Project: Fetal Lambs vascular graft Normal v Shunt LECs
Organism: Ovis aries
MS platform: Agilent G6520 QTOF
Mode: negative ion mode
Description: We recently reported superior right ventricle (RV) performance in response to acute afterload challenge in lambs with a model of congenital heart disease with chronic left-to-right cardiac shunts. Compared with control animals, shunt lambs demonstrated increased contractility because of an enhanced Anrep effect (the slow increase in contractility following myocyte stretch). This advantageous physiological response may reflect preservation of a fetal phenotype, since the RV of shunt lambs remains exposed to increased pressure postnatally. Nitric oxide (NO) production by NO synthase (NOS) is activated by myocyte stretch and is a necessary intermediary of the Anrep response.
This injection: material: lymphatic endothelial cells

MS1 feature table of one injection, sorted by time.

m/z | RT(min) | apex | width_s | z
421.078 | 5.73 | 1.5e3 | 21 | -
282.254 | 5.73 | 1.5e3 | 18 | -
556.911 | 5.73 | 1.5e3 | 6 | -
706.861 | 5.73 | 1.3e3 | 8 | -
454.924 | 5.73 | 1.3e3 | 9 | -
217.007 | 5.75 | 4.6e3 | 8 | -
193.001 | 5.75 | 4.1e3 | 32 | -
207.063 | 5.75 | 2.7e3 | 12 | -
637.076 | 5.76 | 1.3e3 | 7 | -
305.216 | 5.76 | 1.3e3 | 15 | -
764.837 | 5.76 | 1.2e3 | 7 | -
436.882 | 5.76 | 1.2e3 | 8 | -
326.918 | 5.80 | 2.8e3 | 68 | -
726.891 | 5.80 | 2.6e3 | 19 | -
744.800 | 5.80 | 1.7e3 | 12 | -
460.936 | 5.80 | 1.7e3 | 10 | -
786.848 | 5.80 | 1.4e3 | 9 | -
788.848 | 5.80 | 1.3e3 | 10 | -
320.967 | 5.81 | 3.0e3 | 11 | -
680.817 | 5.81 | 2.2e3 | 11 | -
654.925 | 5.81 | 2.1e3 | 26 | -
506.956 | 5.81 | 1.7e3 | 14 | -
780.026 | 5.81 | 1.6e3 | 72 | -
828.791 | 5.81 | 1.3e3 | 8 | -
498.955 | 5.81 | 1.2e3 | 9 | -
586.939 | 5.83 | 4.4e3 | 48 | -
620.857 | 5.83 | 3.2e3 | 14 | -
200.972 | 5.83 | 2.5e3 | 58 | -
748.908 | 5.83 | 2.4e3 | 7 | -
526.893 | 5.83 | 2.0e3 | 9 | -
832.844 | 5.83 | 1.5e3 | 11 | -
368.951 | 5.83 | 1.4e3 | 21 | -
172.029 | 5.85 | 2.3e3 | 15 | -
200.054 | 5.86 | 3.7e3 | 47 | -
642.901 | 5.86 | 3.7e3 | 21 | -
724.876 | 5.86 | 2.5e3 | 8 | -
464.885 | 5.86 | 2.0e3 | 76 | -
310.989 | 5.86 | 1.8e3 | 29 | -
450.947 | 5.86 | 1.8e3 | 25 | -
376.850 | 5.86 | 1.7e3 | 8 | -
436.871 | 5.86 | 1.6e3 | 6 | -
736.920 | 5.86 | 1.5e3 | 16 | -
404.971 | 5.86 | 1.4e3 | 27 | -
764.818 | 5.86 | 1.3e3 | 9 | -
339.073 | 5.88 | 2.0e3 | 9 | -
782.844 | 5.88 | 1.9e3 | 7 | -
710.859 | 5.88 | 1.7e3 | 11 | -
770.812 | 5.88 | 1.6e3 | 12 | -
604.843 | 5.88 | 1.5e3 | 10 | -
258.076 | 5.88 | 1.4e3 | 10 | -
734.840 | 5.88 | 1.4e3 | 6 | -
418.037 | 5.88 | 1.3e3 | 8 | -
339.940 | 5.88 | 1.3e3 | 29 | -
618.861 | 5.90 | 2.8e3 | 9 | -
392.991 | 5.90 | 2.6e3 | 39 | -
688.830 | 5.90 | 2.2e3 | 17 | -
342.946 | 5.90 | 2.2e3 | 10 | -
242.917 | 5.90 | 2.1e3 | 72 | -
281.981 | 5.90 | 1.5e3 | 23 | -
722.764 | 5.90 | 1.3e3 | 10 | -
546.884 | 5.91 | 2.5e3 | 41 | -
482.902 | 5.91 | 2.2e3 | 36 | -
748.944 | 5.91 | 1.7e3 | 16 | -
632.734 | 5.91 | 1.7e3 | 9 | -
784.843 | 5.93 | 2.2e3 | 11 | -
606.837 | 5.93 | 1.9e3 | 38 | -
586.851 | 5.93 | 1.6e3 | 14 | -
125.010 | 5.93 | 1.5e3 | 30 | -
702.851 | 5.95 | 3.1e3 | 26 | -
726.874 | 5.95 | 2.8e3 | 8 | -
610.975 | 5.95 | 2.1e3 | 5 | -
622.850 | 5.95 | 2.0e3 | 14 | -
686.828 | 5.95 | 1.6e3 | 15 | -
582.788 | 5.95 | 1.5e3 | 9 | -
362.895 | 5.95 | 1.4e3 | 35 | -
320.973 | 5.96 | 3.1e3 | 9 | -
540.853 | 5.96 | 2.7e3 | 29 | -
704.844 | 5.96 | 2.1e3 | 16 | -
378.927 | 5.96 | 1.8e3 | 29 | -
438.866 | 5.96 | 1.7e3 | 25 | -
881.021 | 5.96 | 1.7e3 | 68 | -
412.837 | 5.96 | 1.5e3 | 14 | -
786.818 | 5.96 | 1.5e3 | 9 | -
440.851 | 5.96 | 1.5e3 | 14 | -
900.757 | 5.96 | 1.4e3 | 11 | -
804.749 | 5.96 | 1.3e3 | 8 | -
414.826 | 5.96 | 1.3e3 | 19 | -
830.817 | 5.96 | 1.3e3 | 9 | -
431.140 | 5.98 | 4.1e3 | 19 | -
760.809 | 5.98 | 2.6e3 | 8 | -
691.974 | 5.98 | 1.5e3 | 34 | -
422.843 | 5.98 | 1.5e3 | 24 | -
1176.221 | 5.98 | 1.3e3 | 10 | -
564.898 | 6.00 | 2.1e3 | 24 | -
1040.036 | 6.00 | 1.9e3 | 82 | -
380.927 | 6.00 | 1.4e3 | 20 | -
376.854 | 6.01 | 2.1e3 | 8 | -
704.834 | 6.01 | 2.0e3 | 13 | -
658.770 | 6.01 | 1.8e3 | 14 | -
712.879 | 6.01 | 1.7e3 | 20 | -
